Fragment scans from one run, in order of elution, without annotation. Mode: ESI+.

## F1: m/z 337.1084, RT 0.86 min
STRONG (>10%):
205.1014 / 223.1083 / 337.1045
WEAK (<10%):
105.0343 / 115.0526 / 120.0791 / 144.0784 / 188.0639 / 189.0750 / 229.0172 / 241.0034 / 269.9837 / 276.1271 / 279.1317 / 289.0944 / 315.0351 / 319.2829 / 335.1157 / 335.2079

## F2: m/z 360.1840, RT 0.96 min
STRONG (>10%):
105.0337 / 163.0755 / 164.0788
WEAK (<10%):
122.0596 / 129.0495 / 143.1111 / 155.0100 / 155.0743 / 201.0975 / 209.1268 / 223.0421 / 225.9973 / 228.1034 / 241.8961 / 276.1568 / 303.1374 / 306.9849 / 339.2132 / 341.2008 / 348.9751

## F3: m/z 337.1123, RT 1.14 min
STRONG (>10%):
110.1024 / 120.0819 / 159.1237 / 166.0850 / 177.1028 / 206.0989 / 223.1068 / 224.1154 / 234.1241 / 248.0481 / 253.1150 / 259.8715 / 292.0836 / 298.1699 / 299.9819 / 319.1276 / 320.9023 / 330.1894 / 335.1288 / 335.1777

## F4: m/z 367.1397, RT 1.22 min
STRONG (>10%):
188.0730 / 365.1341
WEAK (<10%):
164.9263 / 178.9781 / 224.1005 / 242.8433 / 245.9639 / 290.9464 / 293.0392 / 327.0682 / 349.2055 / 364.8738 / 367.1354

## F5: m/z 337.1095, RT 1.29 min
STRONG (>10%):
103.0509 / 120.0808 / 121.0797 / 166.0881 / 223.1109 / 227.1974 / 234.1270 / 298.0462 / 319.1523 / 335.1690 / 335.3064

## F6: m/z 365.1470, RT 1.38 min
STRONG (>10%):
156.9941 / 163.0805 / 227.9203 / 260.9560 / 323.2716 / 347.0355

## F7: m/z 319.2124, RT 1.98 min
STRONG (>10%):
171.0992 / 317.2189
WEAK (<10%):
107.0509 / 120.0730 / 135.0833 / 137.0848 / 147.0551 / 172.1083 / 188.0675 / 200.1739 / 201.1201 / 203.1071 / 206.0161 / 212.0755 / 235.9956 / 241.1299 / 254.9694 / 285.1192 / 301.0606 / 301.2050 / 303.0613

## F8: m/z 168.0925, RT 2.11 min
STRONG (>10%):
117.0916 / 131.1067 / 149.1170 / 151.1214 / 168.0914
WEAK (<10%):
97.9904 / 104.0546 / 112.0385 / 118.0948 / 121.0448 / 123.0457 / 125.9832 / 129.0222 / 132.0665 / 133.0948 / 138.9723 / 139.0684 / 150.1221 / 156.0441

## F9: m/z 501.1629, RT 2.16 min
STRONG (>10%):
501.1588
WEAK (<10%):
111.0893 / 115.0850 / 124.0755 / 137.0593 / 158.1546 / 164.0824 / 169.0757 / 171.1007 / 175.0870 / 177.0868 / 177.9901 / 183.0681 / 185.0761 / 186.0720 / 209.0784 / 221.0041 / 223.0838 / 233.1274 / 243.1006 / 255.0959 / 270.1439 / 300.1465 / 310.0932 / 318.1978 / 330.0305 / 337.1075 / 358.0399 / 405.1468 / 410.7243 / 433.1925 / 437.1367 / 438.0974 / 443.3062 / 499.0660 / 499.1815

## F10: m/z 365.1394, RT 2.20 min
STRONG (>10%):
167.0692 / 345.1372 / 363.1582 / 365.1344
WEAK (<10%):
97.0499 / 103.0537 / 105.0343 / 110.0357 / 137.0598 / 151.0480 / 152.0505 / 177.0820 / 191.0664 / 199.0757 / 211.0721 / 215.0712 / 231.1736 / 233.1760 / 258.9910 / 266.0163 / 275.1304 / 283.1655 / 285.1932 / 301.0125 / 313.1083 / 327.1582 / 333.1284 / 345.1862

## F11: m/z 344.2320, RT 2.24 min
STRONG (>10%):
105.0330 / 133.0867 / 134.0899 / 153.0509 / 163.0760 / 164.0771 / 177.1142 / 185.0797 / 187.1121 / 214.1158 / 215.1005 / 239.1458 / 246.1405 / 247.1301 / 282.1863 / 283.1768 / 284.1768 / 293.1073 / 327.0738 / 327.2000 / 328.2041
WEAK (<10%):
89.0563 / 119.0885 / 124.0800 / 137.1338 / 170.0543 / 198.0979 / 211.0721 / 229.1218 / 238.0711 / 255.0927 / 272.1442 / 305.1104 / 317.1017 / 328.7100 / 329.2184

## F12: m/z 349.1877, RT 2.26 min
STRONG (>10%):
125.0602 / 139.0373 / 153.0549 / 185.0803 / 349.1844
WEAK (<10%):
115.0893 / 124.0501 / 132.1007 / 136.0603 / 138.0854 / 145.0682 / 154.0625 / 157.1288 / 163.0348 / 167.0653 / 170.0545 / 181.0456 / 181.0857 / 186.0884 / 187.0874 / 193.0682 / 202.0462 / 202.0857 / 211.0727 / 212.0844 / 223.1031 / 237.0982 / 251.1079 / 256.1895 / 283.7011 / 311.1270 / 313.6782 / 319.0994 / 326.1306 / 347.1234 / 347.2097

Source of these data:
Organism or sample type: Homo sapiens
Instrument: maXis
Material: skin swab
Data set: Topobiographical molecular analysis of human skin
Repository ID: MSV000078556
